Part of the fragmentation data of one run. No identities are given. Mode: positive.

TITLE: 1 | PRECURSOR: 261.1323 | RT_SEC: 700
m/z & RA \\
133.0985 & 14 \\
161.1328 & 10 \\
193.1559 & 12 \\
204.8847 & 9 \\
209.1368 & 10 \\
246.1257 & 9 \\
252.0937 & 10 \\
259.0869 & 12 \\
259.2062 & 62 \\
261.1294 & 100 \\

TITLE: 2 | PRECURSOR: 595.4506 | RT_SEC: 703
m/z & RA \\
243.1434 & 8 \\
294.8961 & 9 \\
309.2190 & 100 \\
309.2812 & 10 \\
310.2236 & 27 \\
311.2206 & 14 \\
327.2256 & 34 \\
336.3323 & 10 \\
536.5657 & 8 \\
580.5153 & 10 \\

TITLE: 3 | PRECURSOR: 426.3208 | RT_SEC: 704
m/z & RA \\
145.8961 & 52 \\
198.9689 & 60 \\
217.1849 & 54 \\
295.9258 & 56 \\
313.1623 & 53 \\
330.2575 & 49 \\
343.2659 & 60 \\
385.2776 & 100 \\
406.3395 & 56 \\
424.3977 & 50 \\

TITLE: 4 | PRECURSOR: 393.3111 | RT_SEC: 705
m/z & RA \\
136.9278 & 8 \\
200.9526 & 9 \\
226.2138 & 33 \\
227.2178 & 17 \\
258.1075 & 10 \\
267.1604 & 9 \\
339.2066 & 11 \\
339.9966 & 10 \\
390.7856 & 12 \\
393.3089 & 100 \\

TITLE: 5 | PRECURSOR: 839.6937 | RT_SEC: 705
m/z & RA \\
184.0689 & 25 \\
521.3065 & 11 \\
553.4568 & 100 \\
554.4579 & 64 \\
555.4609 & 15 \\
638.5815 & 11 \\
653.5831 & 11 \\
835.6807 & 20 \\
836.6688 & 21 \\
837.6689 & 12 \\

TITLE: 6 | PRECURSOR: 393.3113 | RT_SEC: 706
m/z & RA \\
109.1028 & 4 \\
163.1525 & 4 \\
183.1194 & 3 \\
198.9518 & 4 \\
226.2166 & 24 \\
227.2198 & 12 \\
228.2175 & 5 \\
250.2422 & 3 \\
282.2816 & 6 \\
393.3074 & 100 \\

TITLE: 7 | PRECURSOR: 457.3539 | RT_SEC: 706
m/z & RA \\
294.0699 & 9 \\
317.1498 & 9 \\
319.1945 & 11 \\
371.2540 & 9 \\
410.8656 & 9 \\
416.0616 & 10 \\
417.1990 & 9 \\
447.2831 & 11 \\
455.3376 & 14 \\
457.3477 & 100 \\

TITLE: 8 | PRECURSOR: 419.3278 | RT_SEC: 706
m/z & RA \\
107.0854 & 16 \\
155.0822 & 16 \\
159.1181 & 14 \\
215.9082 & 15 \\
246.1413 & 15 \\
254.2451 & 14 \\
334.2882 & 17 \\
349.2085 & 18 \\
417.2793 & 23 \\
419.3224 & 100 \\

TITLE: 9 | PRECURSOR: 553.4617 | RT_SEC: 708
m/z & RA \\
111.1138 & 10 \\
123.1192 & 9 \\
264.2699 & 9 \\
269.1287 & 8 \\
313.2032 & 8 \\
330.9127 & 8 \\
407.2268 & 9 \\
465.7794 & 8 \\
551.6254 & 14 \\
553.4609 & 100 \\

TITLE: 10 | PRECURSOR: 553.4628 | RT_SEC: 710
m/z & RA \\
132.9906 & 13 \\
135.1220 & 14 \\
186.0905 & 13 \\
199.0866 & 15 \\
241.1647 & 14 \\
242.0556 & 13 \\
242.1207 & 13 \\
379.7585 & 15 \\
532.8569 & 14 \\
553.4566 & 100 \\

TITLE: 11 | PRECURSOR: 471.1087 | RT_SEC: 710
m/z & RA \\
116.0552 & 33 \\
172.1173 & 64 \\
173.1227 & 17 \\
363.1701 & 18 \\
423.2901 & 18 \\
434.6955 & 20 \\
439.3218 & 18 \\
468.1469 & 30 \\
469.1425 & 19 \\
471.1017 & 100 \\

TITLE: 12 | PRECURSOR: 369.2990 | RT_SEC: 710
m/z & RA \\
105.0726 & 19 \\
147.1188 & 18 \\
175.1462 & 16 \\
184.0735 & 19 \\
199.9636 & 15 \\
212.9241 & 16 \\
223.1381 & 16 \\
310.2272 & 15 \\
310.3087 & 32 \\
369.2958 & 100 \\

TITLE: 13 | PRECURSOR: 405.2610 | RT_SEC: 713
m/z & RA \\
172.1159 & 27 \\
173.1175 & 10 \\
184.0741 & 7 \\
241.1711 & 6 \\
265.2545 & 13 \\
337.2718 & 100 \\
338.2766 & 33 \\
339.2759 & 8 \\
403.2730 & 7 \\
405.2634 & 10 \\

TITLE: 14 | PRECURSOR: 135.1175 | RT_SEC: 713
m/z & RA \\
94.0614 & 17 \\
103.0587 & 16 \\
106.0644 & 14 \\
107.0876 & 19 \\
120.0821 & 23 \\
121.0892 & 100 \\

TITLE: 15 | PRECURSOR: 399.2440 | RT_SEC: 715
m/z & RA \\
172.1161 & 55 \\
213.2524 & 17 \\
230.2463 & 45 \\
262.2454 & 17 \\
320.2052 & 17 \\
339.2140 & 18 \\
375.2384 & 17 \\
381.2250 & 18 \\
381.2522 & 34 \\
399.2401 & 100 \\

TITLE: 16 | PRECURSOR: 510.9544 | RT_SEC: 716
m/z & RA \\
310.3092 & 24 \\
328.3217 & 23 \\
347.2949 & 76 \\
347.7963 & 25 \\
354.2635 & 21 \\
356.3045 & 15 \\
366.2672 & 27 \\
384.2774 & 22 \\
385.2834 & 13 \\
510.9521 & 100 \\

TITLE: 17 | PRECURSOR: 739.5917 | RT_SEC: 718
m/z & RA \\
350.2979 & 20 \\
366.2679 & 100 \\
367.2737 & 28 \\
384.2806 & 54 \\
411.2834 & 14 \\
412.2722 & 33 \\
413.2721 & 22 \\
415.2801 & 24 \\
693.5820 & 27 \\
739.5829 & 56 \\

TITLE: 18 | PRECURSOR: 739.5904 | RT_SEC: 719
m/z & RA \\
337.2604 & 16 \\
354.2732 & 29 \\
366.2655 & 100 \\
367.2639 & 17 \\
384.2793 & 38 \\
385.2800 & 22 \\
412.2794 & 37 \\
413.2741 & 19 \\
414.2841 & 15 \\
739.5822 & 77 \\

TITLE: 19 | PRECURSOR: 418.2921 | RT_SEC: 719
m/z & RA \\
145.0681 & 5 \\
171.1177 & 4 \\
184.0741 & 5 \\
220.0836 & 4 \\
350.3024 & 100 \\
351.3019 & 25 \\
384.2824 & 5 \\
398.7098 & 4 \\
399.3299 & 4 \\
416.2856 & 7 \\

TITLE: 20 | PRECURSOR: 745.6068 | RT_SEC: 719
m/z & RA \\
184.0731 & 8 \\
284.1186 & 3 \\
291.1254 & 4 \\
350.3026 & 100 \\
351.3054 & 18 \\
417.2765 & 34 \\
418.2815 & 15 \\
419.2952 & 8 \\
421.2803 & 5 \\
439.1319 & 4 \\

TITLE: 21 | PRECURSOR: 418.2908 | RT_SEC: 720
m/z & RA \\
161.1327 & 10 \\
169.0981 & 8 \\
176.0732 & 8 \\
295.1287 & 7 \\
303.2005 & 7 \\
350.3011 & 100 \\
351.3081 & 18 \\
376.2372 & 9 \\
395.2438 & 8 \\
400.7785 & 9 \\

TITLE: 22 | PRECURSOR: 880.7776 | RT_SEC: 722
m/z & RA \\
230.0128 & 7 \\
350.3017 & 100 \\
351.3033 & 26 \\
352.3037 & 11 \\
508.5716 & 11 \\
509.3084 & 8 \\
510.0670 & 8 \\
553.4578 & 96 \\
554.4592 & 25 \\
555.4581 & 18 \\

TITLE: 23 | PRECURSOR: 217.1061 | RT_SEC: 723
m/z & RA \\
105.0338 & 6 \\
135.1034 & 7 \\
158.0954 & 10 \\
167.1010 & 12 \\
184.9823 & 9 \\
186.1295 & 9 \\
200.2056 & 5 \\
207.1183 & 9 \\
215.1221 & 7 \\
217.1044 & 100 \\

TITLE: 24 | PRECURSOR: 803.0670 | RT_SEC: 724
m/z & RA \\
116.0520 & 41 \\
172.1158 & 87 \\
184.0717 & 20 \\
432.9953 & 100 \\
433.9974 & 22 \\
434.9926 & 79 \\
435.9932 & 26 \\
471.1057 & 36 \\
473.1026 & 15 \\
477.3311 & 12 \\

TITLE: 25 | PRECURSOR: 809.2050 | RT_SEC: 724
m/z & RA \\
116.0535 & 24 \\
172.1146 & 72 \\
173.1155 & 20 \\
184.0731 & 53 \\
432.9963 & 15 \\
434.9900 & 28 \\
436.9890 & 25 \\
439.1322 & 100 \\
440.1329 & 19 \\
441.1306 & 36 \\

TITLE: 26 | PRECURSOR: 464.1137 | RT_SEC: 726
m/z & RA \\
116.0533 & 12 \\
128.9321 & 13 \\
226.1655 & 12 \\
280.0304 & 12 \\
292.0051 & 15 \\
299.1285 & 12 \\
320.2547 & 14 \\
462.1058 & 12 \\
462.4115 & 25 \\
464.1090 & 100 \\

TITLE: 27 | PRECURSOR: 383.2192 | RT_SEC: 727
m/z & RA \\
116.0523 & 22 \\
117.0537 & 2 \\
156.1359 & 2 \\
169.9920 & 2 \\
172.1156 & 100 \\
173.1193 & 7 \\
174.1093 & 4 \\
302.0060 & 2 \\
341.1011 & 2 \\
383.2164 & 92 \\

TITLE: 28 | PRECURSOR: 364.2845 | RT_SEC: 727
m/z & RA \\
156.1361 & 14 \\
157.1392 & 10 \\
172.1124 & 9 \\
173.1179 & 24 \\
202.1165 & 10 \\
226.9630 & 9 \\
233.0849 & 9 \\
323.2104 & 9 \\
326.2213 & 17 \\
364.2832 & 100 \\

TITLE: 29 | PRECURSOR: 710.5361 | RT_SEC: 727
m/z & RA \\
116.0524 & 18 \\
117.0528 & 2 \\
172.1155 & 51 \\
173.1187 & 7 \\
350.2954 & 2 \\
383.2162 & 100 \\
384.2180 & 28 \\
385.2148 & 14 \\
441.1279 & 3 \\
644.0178 & 3 \\

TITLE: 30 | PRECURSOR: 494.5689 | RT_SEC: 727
m/z & RA \\
130.1642 & 9 \\
131.1607 & 9 \\
136.1102 & 16 \\
350.3005 & 9 \\
374.1207 & 8 \\
385.2071 & 10 \\
435.8160 & 10 \\
461.3143 & 9 \\
474.3231 & 10 \\
494.5650 & 100 \\

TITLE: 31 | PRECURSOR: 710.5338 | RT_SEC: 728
m/z & RA \\
116.0524 & 27 \\
172.1150 & 60 \\
173.1167 & 11 \\
174.1093 & 4 \\
286.9631 & 3 \\
383.2136 & 100 \\
384.2168 & 29 \\
385.2129 & 7 \\
386.2170 & 6 \\
644.0094 & 3 \\

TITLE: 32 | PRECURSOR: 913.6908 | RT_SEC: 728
m/z & RA \\
116.0543 & 10 \\
172.1150 & 38 \\
173.1231 & 6 \\
175.1111 & 5 \\
383.2145 & 100 \\
383.6641 & 2 \\
384.2185 & 24 \\
385.2101 & 10 \\
553.2595 & 5 \\
553.5469 & 3 \\

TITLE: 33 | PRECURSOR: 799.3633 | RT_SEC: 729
m/z & RA \\
116.0534 & 9 \\
140.1456 & 6 \\
172.1148 & 36 \\
184.0722 & 6 \\
382.0612 & 6 \\
384.0477 & 5 \\
439.1311 & 100 \\
440.1358 & 28 \\
441.1290 & 52 \\
442.1334 & 9 \\

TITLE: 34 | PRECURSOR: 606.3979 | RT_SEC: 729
m/z & RA \\
226.9532 & 9 \\
287.2362 & 6 \\
321.2739 & 7 \\
323.2554 & 18 \\
603.4349 & 11 \\
603.9304 & 6 \\
604.4072 & 8 \\
604.4551 & 11 \\
604.5251 & 46 \\
606.3899 & 100 \\

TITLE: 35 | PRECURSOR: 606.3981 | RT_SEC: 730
m/z & RA \\
158.9623 & 13 \\
200.9495 & 11 \\
215.1832 & 8 \\
258.9391 & 11 \\
323.2550 & 18 \\
335.2525 & 15 \\
603.4387 & 23 \\
604.4351 & 8 \\
604.5228 & 100 \\
606.3922 & 44 \\

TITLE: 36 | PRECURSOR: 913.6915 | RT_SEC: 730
m/z & RA \\
172.1155 & 90 \\
335.2542 & 35 \\
343.2250 & 25 \\
383.2153 & 100 \\
384.2185 & 52 \\
385.2140 & 26 \\
439.1275 & 36 \\
441.1203 & 41 \\
471.1055 & 22 \\
601.4619 & 21 \\

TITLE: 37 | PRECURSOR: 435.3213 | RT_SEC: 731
m/z & RA \\
157.0947 & 29 \\
238.0547 & 10 \\
248.1027 & 9 \\
324.7544 & 11 \\
339.2110 & 10 \\
355.2265 & 13 \\
365.1599 & 10 \\
397.2225 & 12 \\
418.2929 & 11 \\
435.3161 & 100 \\

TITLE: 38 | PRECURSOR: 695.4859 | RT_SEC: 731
m/z & RA \\
116.0527 & 9 \\
156.1372 & 9 \\
172.1147 & 64 \\
173.1189 & 9 \\
174.1081 & 12 \\
335.2547 & 39 \\
336.2573 & 12 \\
383.2158 & 100 \\
384.2212 & 31 \\
439.1340 & 9 \\

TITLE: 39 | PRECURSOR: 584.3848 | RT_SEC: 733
m/z & RA \\
170.8937 & 11 \\
223.1440 & 11 \\
227.9349 & 13 \\
251.1749 & 11 \\
282.2787 & 97 \\
300.2877 & 24 \\
564.5322 & 48 \\
565.5317 & 27 \\
582.5563 & 11 \\
584.3823 & 100 \\

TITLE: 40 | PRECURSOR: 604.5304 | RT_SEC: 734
m/z & RA \\
150.1290 & 5 \\
172.1213 & 5 \\
312.3303 & 5 \\
313.2877 & 5 \\
323.2522 & 9 \\
325.2568 & 5 \\
404.2323 & 5 \\
461.3488 & 5 \\
602.4937 & 5 \\
604.5261 & 100 \\

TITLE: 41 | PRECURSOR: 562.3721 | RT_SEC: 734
m/z & RA \\
157.0562 & 7 \\
196.1102 & 11 \\
281.1461 & 11 \\
323.1942 & 15 \\
496.3258 & 8 \\
517.1796 & 7 \\
559.4194 & 14 \\
560.2835 & 16 \\
560.4170 & 19 \\
562.3655 & 100 \\

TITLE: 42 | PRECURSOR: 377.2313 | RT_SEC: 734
m/z & RA \\
151.1078 & 10 \\
156.1381 & 100 \\
172.1135 & 20 \\
203.1790 & 9 \\
246.0944 & 9 \\
247.1226 & 9 \\
337.2821 & 9 \\
356.2213 & 9 \\
368.6786 & 11 \\
377.2293 & 18 \\

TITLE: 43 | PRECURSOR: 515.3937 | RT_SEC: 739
m/z & RA \\
162.9975 & 13 \\
212.2440 & 13 \\
225.2687 & 12 \\
249.0662 & 12 \\
475.3185 & 17 \\
477.3324 & 21 \\
512.1818 & 13 \\
512.3665 & 18 \\
513.2589 & 13 \\
515.3887 & 100 \\

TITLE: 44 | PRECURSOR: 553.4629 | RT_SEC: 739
m/z & RA \\
256.2405 & 11 \\
291.3052 & 11 \\
425.3029 & 10 \\
462.2941 & 10 \\
499.2434 & 11 \\
550.6333 & 23 \\
551.4175 & 13 \\
551.4989 & 12 \\
551.6274 & 15 \\
553.4572 & 100 \\

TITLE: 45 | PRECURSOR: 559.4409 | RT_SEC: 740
m/z & RA \\
196.1112 & 7 \\
256.2632 & 100 \\
257.2658 & 9 \\
258.2691 & 8 \\
301.2086 & 24 \\
302.2112 & 10 \\
324.2024 & 7 \\
491.2966 & 8 \\
557.4880 & 7 \\
559.4360 & 45 \\

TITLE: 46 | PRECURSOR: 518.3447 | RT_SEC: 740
m/z & RA \\
290.0653 & 14 \\
333.2047 & 14 \\
475.3128 & 39 \\
477.3347 & 23 \\
478.3380 & 14 \\
479.3558 & 26 \\
515.3597 & 17 \\
515.3995 & 33 \\
516.4041 & 28 \\
518.3401 & 100 \\

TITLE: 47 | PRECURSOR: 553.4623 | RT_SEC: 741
m/z & RA \\
252.2959 & 11 \\
256.2606 & 18 \\
276.2205 & 11 \\
294.2269 & 12 \\
295.1945 & 15 \\
301.2088 & 25 \\
413.8400 & 11 \\
424.3102 & 11 \\
518.4896 & 13 \\
553.4564 & 100 \\

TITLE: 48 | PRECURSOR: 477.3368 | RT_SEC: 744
m/z & RA \\
107.0479 & 11 \\
116.0542 & 11 \\
172.1131 & 19 \\
285.0229 & 7 \\
439.1321 & 100 \\
474.3172 & 12 \\
474.8306 & 15 \\
475.0967 & 7 \\
475.3171 & 38 \\
477.3359 & 39 \\

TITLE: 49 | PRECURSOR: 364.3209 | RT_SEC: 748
m/z & RA \\
124.9991 & 8 \\
264.2628 & 8 \\
294.1999 & 9 \\
311.2589 & 8 \\
322.2278 & 8 \\
323.2253 & 20 \\
323.2932 & 12 \\
327.2343 & 9 \\
339.2261 & 8 \\
364.3163 & 100 \\

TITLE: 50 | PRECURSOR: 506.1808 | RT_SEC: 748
m/z & RA \\
441.1135 & 9 \\
450.3064 & 9 \\
463.3190 & 12 \\
463.3619 & 12 \\
464.1062 & 15 \\
467.3361 & 11 \\
503.3164 & 14 \\
504.3095 & 9 \\
504.3815 & 9 \\
506.1796 & 100 \\

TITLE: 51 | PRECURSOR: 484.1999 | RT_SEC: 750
m/z & RA \\
172.1116 & 23 \\
380.1262 & 31 \\
424.1388 & 54 \\
440.1394 & 31 \\
441.1296 & 100 \\
442.1324 & 57 \\
443.1286 & 57 \\
481.3338 & 24 \\
482.3445 & 38 \\
484.1955 & 42 \\

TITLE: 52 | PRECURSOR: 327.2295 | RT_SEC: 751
m/z & RA \\
95.0832 & 8 \\
116.0513 & 10 \\
133.1100 & 9 \\
182.1593 & 11 \\
228.2086 & 9 \\
261.1058 & 10 \\
284.2495 & 8 \\
285.2099 & 13 \\
311.2938 & 9 \\
327.2267 & 100 \\

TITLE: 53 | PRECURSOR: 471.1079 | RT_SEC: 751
m/z & RA \\
116.0536 & 37 \\
172.1158 & 35 \\
177.0942 & 12 \\
183.0360 & 10 \\
361.2688 & 10 \\
373.3018 & 11 \\
407.3367 & 10 \\
435.3332 & 12 \\
469.2812 & 10 \\
471.1042 & 100 \\

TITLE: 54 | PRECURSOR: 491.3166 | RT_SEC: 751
m/z & RA \\
144.1205 & 13 \\
150.1285 & 22 \\
201.8198 & 13 \\
203.1366 & 14 \\
273.1400 & 14 \\
449.3017 & 18 \\
453.3478 & 17 \\
488.4235 & 19 \\
489.2936 & 24 \\
491.3109 & 100 \\

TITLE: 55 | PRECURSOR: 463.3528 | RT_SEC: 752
m/z & RA \\
186.1455 & 4 \\
189.0923 & 4 \\
310.3064 & 6 \\
313.3373 & 4 \\
395.2127 & 5 \\
435.3807 & 5 \\
454.3443 & 4 \\
461.2954 & 5 \\
461.3317 & 14 \\
463.3503 & 100 \\

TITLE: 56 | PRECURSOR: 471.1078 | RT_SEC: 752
m/z & RA \\
116.0542 & 22 \\
135.0227 & 8 \\
172.1157 & 40 \\
200.0229 & 8 \\
283.2070 & 8 \\
306.0875 & 8 \\
384.3060 & 9 \\
397.1616 & 8 \\
469.3242 & 14 \\
471.1057 & 100 \\

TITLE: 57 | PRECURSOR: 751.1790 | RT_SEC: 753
m/z & RA \\
120.9640 & 14 \\
184.0774 & 27 \\
311.0074 & 34 \\
312.0027 & 19 \\
399.1880 & 13 \\
687.2031 & 20 \\
688.2072 & 12 \\
709.5165 & 13 \\
749.5350 & 100 \\
751.1745 & 42 \\

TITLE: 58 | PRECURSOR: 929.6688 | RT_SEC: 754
m/z & RA \\
116.0535 & 11 \\
172.1158 & 59 \\
173.1194 & 8 \\
174.1151 & 5 \\
399.1926 & 100 \\
400.1948 & 17 \\
401.1901 & 23 \\
402.1848 & 3 \\
553.4560 & 9 \\
554.4611 & 5 \\

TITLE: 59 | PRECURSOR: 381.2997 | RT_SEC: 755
m/z & RA \\
128.0818 & 7 \\
172.1137 & 8 \\
174.1145 & 6 \\
194.1059 & 6 \\
204.0823 & 8 \\
207.1787 & 6 \\
264.2648 & 6 \\
339.2151 & 9 \\
364.3318 & 6 \\
381.2965 & 100 \\

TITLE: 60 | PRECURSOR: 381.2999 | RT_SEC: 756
m/z & RA \\
116.0514 & 8 \\
163.1069 & 6 \\
172.1147 & 14 \\
173.1334 & 8 \\
176.9804 & 8 \\
227.0617 & 7 \\
340.7820 & 8 \\
372.2702 & 8 \\
377.2459 & 7 \\
381.2986 & 100 \\

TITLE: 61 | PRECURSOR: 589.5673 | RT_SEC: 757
m/z & RA \\
129.9966 & 6 \\
237.1547 & 5 \\
306.2766 & 100 \\
307.2782 & 28 \\
348.2177 & 6 \\
441.1364 & 7 \\
525.3407 & 6 \\
541.4041 & 6 \\
587.3718 & 7 \\
587.4113 & 7 \\

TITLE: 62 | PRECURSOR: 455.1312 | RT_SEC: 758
m/z & RA \\
116.0536 & 12 \\
172.1164 & 11 \\
204.0852 & 9 \\
237.1209 & 7 \\
255.2191 & 7 \\
415.1870 & 100 \\
416.1905 & 27 \\
417.1780 & 20 \\
452.4215 & 11 \\
453.5226 & 14 \\

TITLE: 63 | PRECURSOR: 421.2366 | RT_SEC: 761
m/z & RA \\
172.1176 & 10 \\
202.1238 & 23 \\
254.2488 & 100 \\
255.2484 & 13 \\
282.2790 & 23 \\
300.2916 & 21 \\
318.0070 & 14 \\
382.0693 & 13 \\
400.0827 & 19 \\
419.1807 & 13 \\

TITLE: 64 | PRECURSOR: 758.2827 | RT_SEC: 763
m/z & RA \\
116.0521 & 36 \\
140.1435 & 11 \\
172.1147 & 53 \\
184.0739 & 19 \\
415.1864 & 64 \\
416.1909 & 19 \\
417.1859 & 14 \\
439.1322 & 100 \\
440.1344 & 34 \\
441.1308 & 66 \\

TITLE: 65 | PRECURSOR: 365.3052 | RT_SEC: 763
m/z & RA \\
147.1127 & 6 \\
158.9657 & 4 \\
159.1155 & 6 \\
184.0758 & 6 \\
185.1312 & 3 \\
187.1513 & 4 \\
255.2124 & 4 \\
264.2561 & 3 \\
325.2460 & 4 \\
365.3005 & 100 \\

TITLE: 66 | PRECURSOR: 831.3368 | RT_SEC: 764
m/z & RA \\
140.1415 & 21 \\
146.9823 & 26 \\
172.1138 & 30 \\
184.0724 & 100 \\
382.0850 & 25 \\
439.1289 & 67 \\
441.1313 & 57 \\
442.1317 & 50 \\
652.5894 & 26 \\
829.6855 & 23 \\

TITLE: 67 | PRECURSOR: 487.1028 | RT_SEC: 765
m/z & RA \\
156.1381 & 100 \\
157.1396 & 16 \\
423.1568 & 15 \\
424.1570 & 16 \\
447.1631 & 17 \\
448.1518 & 15 \\
449.1580 & 21 \\
484.4765 & 22 \\
485.3805 & 73 \\
485.4734 & 16 \\

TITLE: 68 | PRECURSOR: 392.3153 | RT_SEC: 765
m/z & RA \\
133.0640 & 7 \\
172.1139 & 8 \\
250.2516 & 5 \\
256.2118 & 5 \\
264.2678 & 8 \\
298.0249 & 6 \\
310.3133 & 12 \\
371.2626 & 8 \\
380.2783 & 6 \\
392.3140 & 100 \\

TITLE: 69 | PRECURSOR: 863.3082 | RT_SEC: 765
m/z & RA \\
116.0532 & 20 \\
172.1144 & 100 \\
173.1190 & 17 \\
184.0732 & 16 \\
439.1340 & 58 \\
441.1312 & 37 \\
471.1050 & 88 \\
472.1060 & 18 \\
473.0957 & 31 \\
643.2114 & 17 \\

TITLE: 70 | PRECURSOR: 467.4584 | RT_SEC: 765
m/z & RA \\
116.0538 & 23 \\
172.1114 & 22 \\
183.1871 & 17 \\
201.1972 & 26 \\
215.1835 & 15 \\
311.2927 & 21 \\
464.4154 & 18 \\
465.3337 & 71 \\
465.4172 & 17 \\
467.4550 & 100 \\

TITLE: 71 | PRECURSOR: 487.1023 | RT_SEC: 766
m/z & RA \\
156.1381 & 42 \\
283.2634 & 23 \\
388.0326 & 10 \\
425.1482 & 10 \\
443.1667 & 10 \\
445.3406 & 11 \\
447.3027 & 11 \\
484.3698 & 17 \\
484.4722 & 27 \\
485.3793 & 100 \\

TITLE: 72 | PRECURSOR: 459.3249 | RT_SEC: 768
m/z & RA \\
119.0873 & 8 \\
133.1006 & 7 \\
140.1461 & 9 \\
326.8988 & 7 \\
421.3083 & 14 \\
456.2713 & 8 \\
456.3651 & 7 \\
457.3015 & 9 \\
457.3682 & 9 \\
459.3221 & 100 \\

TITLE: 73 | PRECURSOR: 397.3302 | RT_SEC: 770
m/z & RA \\
167.9947 & 11 \\
184.0778 & 14 \\
199.1396 & 13 \\
211.1155 & 14 \\
253.1498 & 12 \\
260.1671 & 11 \\
273.1230 & 11 \\
284.1449 & 11 \\
356.2697 & 11 \\
397.3248 & 100 \\

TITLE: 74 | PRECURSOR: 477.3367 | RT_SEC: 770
m/z & RA \\
108.0527 & 9 \\
149.0582 & 15 \\
285.0212 & 7 \\
325.1919 & 6 \\
439.1303 & 25 \\
461.3312 & 7 \\
475.0978 & 12 \\
475.3211 & 39 \\
475.3992 & 6 \\
477.3320 & 100 \\

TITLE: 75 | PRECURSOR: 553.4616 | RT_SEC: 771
m/z & RA \\
150.1333 & 21 \\
215.1862 & 13 \\
226.9502 & 12 \\
493.3328 & 15 \\
511.3571 & 12 \\
550.5278 & 21 \\
550.6263 & 47 \\
551.5297 & 15 \\
551.6271 & 51 \\
553.4540 & 100 \\

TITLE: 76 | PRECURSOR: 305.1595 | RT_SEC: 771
m/z & RA \\
119.0872 & 12 \\
172.1185 & 8 \\
181.9334 & 10 \\
187.8378 & 10 \\
259.2435 & 12 \\
264.2016 & 8 \\
270.2233 & 7 \\
287.2430 & 10 \\
289.2534 & 11 \\
305.1585 & 100 \\

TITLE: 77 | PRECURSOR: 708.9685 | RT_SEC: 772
m/z & RA \\
184.0714 & 35 \\
350.3048 & 14 \\
356.3497 & 79 \\
357.3534 & 11 \\
378.3284 & 10 \\
564.5447 & 12 \\
705.5709 & 24 \\
706.5663 & 17 \\
707.4592 & 11 \\
708.9614 & 100 \\

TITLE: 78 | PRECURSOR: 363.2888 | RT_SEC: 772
m/z & RA \\
135.1102 & 15 \\
136.9369 & 16 \\
158.9656 & 25 \\
205.1892 & 12 \\
246.1813 & 13 \\
251.1302 & 13 \\
323.2885 & 18 \\
336.1786 & 15 \\
344.7973 & 14 \\
363.2852 & 100 \\

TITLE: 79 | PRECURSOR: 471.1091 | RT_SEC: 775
m/z & RA \\
116.0530 & 27 \\
172.1173 & 23 \\
174.1120 & 10 \\
227.0787 & 15 \\
286.0376 & 6 \\
431.1680 & 46 \\
432.1715 & 10 \\
468.4552 & 10 \\
469.3008 & 6 \\
471.1090 & 100 \\

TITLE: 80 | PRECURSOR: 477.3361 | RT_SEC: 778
m/z & RA \\
172.1198 & 7 \\
270.9767 & 8 \\
416.1549 & 4 \\
434.2848 & 4 \\
435.3081 & 4 \\
474.4108 & 8 \\
475.1103 & 8 \\
475.3202 & 30 \\
475.4215 & 11 \\
477.3356 & 100 \\

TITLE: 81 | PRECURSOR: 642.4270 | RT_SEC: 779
m/z & RA \\
135.0036 & 7 \\
150.1285 & 9 \\
172.1159 & 10 \\
310.3086 & 13 \\
325.1769 & 12 \\
340.3583 & 7 \\
599.4787 & 13 \\
628.4129 & 7 \\
640.6033 & 13 \\
642.4208 & 100 \\

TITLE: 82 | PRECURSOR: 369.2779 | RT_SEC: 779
m/z & RA \\
109.0983 & 7 \\
124.9986 & 16 \\
179.1387 & 7 \\
184.0869 & 7 \\
185.0711 & 6 \\
216.9146 & 6 \\
244.1182 & 8 \\
327.2221 & 6 \\
367.2961 & 10 \\
369.2737 & 100 \\

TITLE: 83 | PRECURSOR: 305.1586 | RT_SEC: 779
m/z & RA \\
123.0857 & 7 \\
184.8870 & 6 \\
212.8624 & 5 \\
264.1979 & 6 \\
285.0307 & 7 \\
285.2156 & 5 \\
286.1776 & 5 \\
303.2274 & 5 \\
303.2759 & 5 \\
305.1568 & 100 \\

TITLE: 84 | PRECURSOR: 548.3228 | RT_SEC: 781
m/z & RA \\
172.1155 & 20 \\
196.1105 & 31 \\
260.0718 & 31 \\
478.3252 & 16 \\
509.3777 & 17 \\
545.2858 & 21 \\
545.4854 & 20 \\
546.3052 & 58 \\
546.3715 & 27 \\
548.3149 & 100 \\

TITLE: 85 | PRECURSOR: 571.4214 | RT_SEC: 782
m/z & RA \\
107.9703 & 4 \\
122.0677 & 5 \\
150.1244 & 6 \\
239.1929 & 5 \\
282.2743 & 8 \\
287.1398 & 6 \\
337.2626 & 5 \\
569.3998 & 6 \\
569.4803 & 5 \\
571.4136 & 100 \\

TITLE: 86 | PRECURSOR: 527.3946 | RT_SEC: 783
m/z & RA \\
139.1391 & 3 \\
150.1271 & 3 \\
282.2769 & 4 \\
385.1550 & 4 \\
463.1251 & 5 \\
493.3535 & 3 \\
524.5076 & 5 \\
525.4468 & 22 \\
525.5053 & 5 \\
527.3881 & 100 \\

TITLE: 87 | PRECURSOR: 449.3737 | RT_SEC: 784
m/z & RA \\
135.0138 & 11 \\
141.1299 & 14 \\
143.0848 & 13 \\
167.9911 & 85 \\
169.9908 & 14 \\
171.1370 & 11 \\
246.1402 & 12 \\
446.3072 & 15 \\
447.3204 & 85 \\
449.3670 & 100 \\

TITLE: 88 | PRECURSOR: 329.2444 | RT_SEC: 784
m/z & RA \\
107.0850 & 13 \\
131.0806 & 10 \\
161.1068 & 10 \\
191.1879 & 11 \\
271.2409 & 13 \\
286.2841 & 20 \\
287.2759 & 11 \\
287.3029 & 11 \\
327.2230 & 38 \\
329.2410 & 100 \\

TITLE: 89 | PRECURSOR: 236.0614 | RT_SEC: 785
m/z & RA \\
116.0538 & 19 \\
147.0927 & 12 \\
172.1144 & 100 \\
173.1154 & 19 \\
174.1120 & 14 \\
193.1245 & 12 \\
218.1176 & 11 \\
224.1340 & 11 \\
233.8853 & 15 \\
236.0594 & 60 \\

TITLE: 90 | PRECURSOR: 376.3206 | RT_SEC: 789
m/z & RA \\
133.1022 & 8 \\
163.1539 & 7 \\
167.9926 & 15 \\
179.1754 & 6 \\
199.1077 & 10 \\
205.0970 & 8 \\
309.1953 & 7 \\
317.2875 & 6 \\
374.2918 & 8 \\
376.3152 & 100 \\

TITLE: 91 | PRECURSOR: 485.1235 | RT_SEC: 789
m/z & RA \\
421.3322 & 50 \\
423.2871 & 57 \\
445.3022 & 68 \\
445.3287 & 63 \\
447.3262 & 54 \\
482.3150 & 51 \\
482.3720 & 52 \\
482.4612 & 50 \\
483.3633 & 100 \\
483.4705 & 52 \\

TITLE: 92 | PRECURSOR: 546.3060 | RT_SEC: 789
m/z & RA \\
196.1093 & 48 \\
260.0689 & 22 \\
289.2489 & 31 \\
307.2003 & 19 \\
310.2229 & 17 \\
311.2316 & 21 \\
477.3241 & 53 \\
479.3456 & 34 \\
544.4791 & 30 \\
546.3013 & 100 \\

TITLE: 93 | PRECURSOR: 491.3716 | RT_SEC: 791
m/z & RA \\
172.1072 & 11 \\
236.0723 & 8 \\
433.2651 & 15 \\
449.3192 & 10 \\
477.3313 & 10 \\
488.3250 & 41 \\
488.8295 & 100 \\
489.1311 & 9 \\
489.3294 & 34 \\
489.8284 & 12 \\

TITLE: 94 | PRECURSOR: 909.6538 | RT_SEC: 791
m/z & RA \\
116.0499 & 4 \\
150.1265 & 4 \\
172.1152 & 6 \\
226.9526 & 5 \\
471.1039 & 4 \\
475.3154 & 4 \\
503.0687 & 5 \\
505.0592 & 7 \\
702.8539 & 4 \\
909.6440 & 100 \\

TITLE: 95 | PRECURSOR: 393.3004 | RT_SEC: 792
m/z & RA \\
149.0211 & 22 \\
165.9756 & 11 \\
195.0712 & 13 \\
206.0969 & 14 \\
226.9529 & 12 \\
334.3041 & 16 \\
377.2484 & 11 \\
389.4128 & 10 \\
391.3054 & 15 \\
393.2965 & 100 \\

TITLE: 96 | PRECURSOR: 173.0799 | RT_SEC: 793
m/z & RA \\
135.1036 & 15 \\
159.1031 & 13 \\
160.0962 & 12 \\
173.0783 & 100 \\

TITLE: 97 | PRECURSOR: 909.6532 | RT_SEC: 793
m/z & RA \\
116.0524 & 9 \\
172.1159 & 16 \\
200.9527 & 9 \\
226.9446 & 13 \\
457.2995 & 7 \\
462.3328 & 10 \\
471.1022 & 12 \\
503.0759 & 13 \\
907.6342 & 8 \\
909.6499 & 100 \\

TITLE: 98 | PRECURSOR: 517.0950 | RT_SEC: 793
m/z & RA \\
150.1269 & 25 \\
172.1135 & 55 \\
186.1312 & 39 \\
475.3130 & 42 \\
476.3164 & 24 \\
477.3335 & 100 \\
478.3347 & 32 \\
479.3474 & 44 \\
500.1016 & 30 \\
515.3632 & 28 \\

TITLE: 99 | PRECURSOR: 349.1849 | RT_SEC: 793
m/z & RA \\
150.1212 & 8 \\
161.1152 & 8 \\
165.1465 & 6 \\
184.0741 & 6 \\
226.9506 & 9 \\
263.1551 & 7 \\
264.1504 & 7 \\
331.1482 & 7 \\
347.2874 & 8 \\
349.1825 & 100 \\

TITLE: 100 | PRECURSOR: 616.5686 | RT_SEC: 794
m/z & RA \\
150.1265 & 32 \\
173.0784 & 20 \\
174.0816 & 16 \\
345.2011 & 19 \\
383.2960 & 18 \\
613.4489 & 23 \\
614.4227 & 37 \\
614.4579 & 43 \\
614.5621 & 33 \\
616.5633 & 100 \\

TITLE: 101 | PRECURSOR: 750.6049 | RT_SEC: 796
m/z & RA \\
189.0135 & 6 \\
301.1395 & 10 \\
302.1427 & 3 \\
360.3284 & 5 \\
361.3324 & 3 \\
393.2960 & 5 \\
413.2660 & 100 \\
414.2681 & 35 \\
415.2708 & 3 \\
748.5173 & 13 \\

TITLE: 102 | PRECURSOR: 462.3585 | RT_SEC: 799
m/z & RA \\
150.1252 & 2 \\
166.0824 & 2 \\
184.0902 & 1 \\
279.0457 & 1 \\
319.2560 & 1 \\
422.3283 & 1 \\
459.3260 & 2 \\
460.3251 & 4 \\
460.3800 & 1 \\
462.3543 & 100 \\

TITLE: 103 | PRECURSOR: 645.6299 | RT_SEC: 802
m/z & RA \\
129.9874 & 5 \\
334.3064 & 100 \\
335.3117 & 19 \\
336.3074 & 6 \\
359.2161 & 8 \\
476.3230 & 4 \\
601.5226 & 5 \\
642.5139 & 6 \\
643.4300 & 16 \\
643.5078 & 7 \\

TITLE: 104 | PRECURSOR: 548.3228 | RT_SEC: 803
m/z & RA \\
109.0966 & 19 \\
196.1099 & 53 \\
273.2582 & 26 \\
287.2368 & 46 \\
289.2514 & 30 \\
480.3396 & 21 \\
505.3962 & 20 \\
546.3051 & 67 \\
546.4963 & 36 \\
548.3174 & 100 \\

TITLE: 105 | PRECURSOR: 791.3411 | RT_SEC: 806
m/z & RA \\
116.0516 & 5 \\
150.1253 & 7 \\
172.1158 & 19 \\
184.0744 & 8 \\
471.1042 & 100 \\
472.1069 & 28 \\
473.1016 & 55 \\
474.1030 & 8 \\
475.1006 & 6 \\
788.6067 & 5 \\

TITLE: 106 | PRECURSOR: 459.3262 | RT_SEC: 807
m/z & RA \\
226.9492 & 13 \\
281.8923 & 8 \\
411.3460 & 8 \\
417.3130 & 11 \\
418.3998 & 57 \\
419.4036 & 8 \\
421.3558 & 8 \\
456.3612 & 8 \\
457.3803 & 9 \\
459.3218 & 100 \\

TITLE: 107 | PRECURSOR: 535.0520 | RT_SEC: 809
m/z & RA \\
172.1167 & 46 \\
282.2784 & 100 \\
300.2874 & 61 \\
471.1061 & 57 \\
473.1001 & 30 \\
493.3265 & 38 \\
532.3276 & 18 \\
532.3744 & 21 \\
532.4904 & 22 \\
533.3785 & 29 \\

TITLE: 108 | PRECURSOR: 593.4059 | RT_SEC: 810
m/z & RA \\
136.1118 & 14 \\
150.1271 & 13 \\
173.0819 & 15 \\
264.2671 & 14 \\
481.2786 & 13 \\
590.4612 & 12 \\
591.3906 & 40 \\
591.4385 & 21 \\
591.5734 & 15 \\
593.3989 & 100 \\

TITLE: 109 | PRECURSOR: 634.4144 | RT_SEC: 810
m/z & RA \\
150.1235 & 13 \\
419.2776 & 49 \\
420.2808 & 24 \\
445.2911 & 40 \\
446.2929 & 14 \\
631.4487 & 26 \\
631.4572 & 19 \\
632.4622 & 13 \\
632.5219 & 10 \\
634.4105 & 100 \\

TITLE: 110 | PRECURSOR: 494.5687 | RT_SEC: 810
m/z & RA \\
396.4126 & 7 \\
425.3616 & 10 \\
451.3558 & 13 \\
452.3582 & 15 \\
454.2200 & 9 \\
455.2219 & 10 \\
457.3094 & 9 \\
492.3821 & 9 \\
492.4583 & 27 \\
494.5654 & 100 \\

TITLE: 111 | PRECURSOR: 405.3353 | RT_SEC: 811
m/z & RA \\
135.0012 & 8 \\
167.9912 & 16 \\
200.9516 & 10 \\
230.1943 & 9 \\
254.1932 & 8 \\
266.9786 & 11 \\
323.3327 & 8 \\
345.3011 & 12 \\
403.2992 & 14 \\
405.3343 & 100 \\

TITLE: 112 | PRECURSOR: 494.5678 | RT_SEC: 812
m/z & RA \\
451.3055 & 6 \\
451.3484 & 24 \\
452.3650 & 6 \\
453.3139 & 9 \\
453.3650 & 7 \\
492.3489 & 8 \\
492.4056 & 10 \\
492.4140 & 7 \\
492.4536 & 20 \\
494.5654 & 100 \\

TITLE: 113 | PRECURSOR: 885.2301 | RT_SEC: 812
m/z & RA \\
172.1157 & 42 \\
463.3527 & 54 \\
464.3579 & 19 \\
466.5347 & 17 \\
471.1042 & 100 \\
472.1102 & 29 \\
473.1025 & 71 \\
474.1018 & 25 \\
475.0999 & 20 \\
885.2248 & 27 \\

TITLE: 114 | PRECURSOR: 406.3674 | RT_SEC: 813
m/z & RA \\
122.1014 & 6 \\
124.1241 & 5 \\
124.9992 & 5 \\
159.1136 & 5 \\
184.0728 & 17 \\
195.9877 & 6 \\
229.1207 & 6 \\
259.1674 & 6 \\
342.2866 & 5 \\
406.3647 & 100 \\

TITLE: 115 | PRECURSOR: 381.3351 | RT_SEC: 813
m/z & RA \\
131.0836 & 8 \\
167.9926 & 10 \\
217.1561 & 8 \\
301.2223 & 8 \\
323.3305 & 9 \\
340.9697 & 8 \\
366.3738 & 14 \\
367.3546 & 14 \\
379.3003 & 11 \\
381.3318 & 100 \\

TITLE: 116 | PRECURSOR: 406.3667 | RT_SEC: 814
m/z & RA \\
109.0781 & 13 \\
137.1324 & 19 \\
139.1423 & 11 \\
163.1514 & 11 \\
167.9919 & 17 \\
184.0763 & 11 \\
184.1013 & 12 \\
227.1698 & 12 \\
334.3179 & 11 \\
406.3654 & 100 \\

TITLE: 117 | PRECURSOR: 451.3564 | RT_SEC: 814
m/z & RA \\
169.1347 & 6 \\
187.1490 & 9 \\
233.9173 & 4 \\
282.2745 & 10 \\
311.2950 & 5 \\
380.3139 & 4 \\
448.3658 & 11 \\
449.3364 & 34 \\
449.3784 & 8 \\
451.3539 & 100 \\

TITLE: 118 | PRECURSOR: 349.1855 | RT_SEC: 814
m/z & RA \\
172.1164 & 8 \\
184.0743 & 9 \\
184.1769 & 7 \\
191.1808 & 10 \\
205.0389 & 5 \\
290.2809 & 5 \\
307.2170 & 7 \\
333.2743 & 8 \\
347.3351 & 5 \\
349.1822 & 100 \\

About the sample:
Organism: Fusobacterium nucleatum
MS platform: maXis
Material: biofilm extract
Study: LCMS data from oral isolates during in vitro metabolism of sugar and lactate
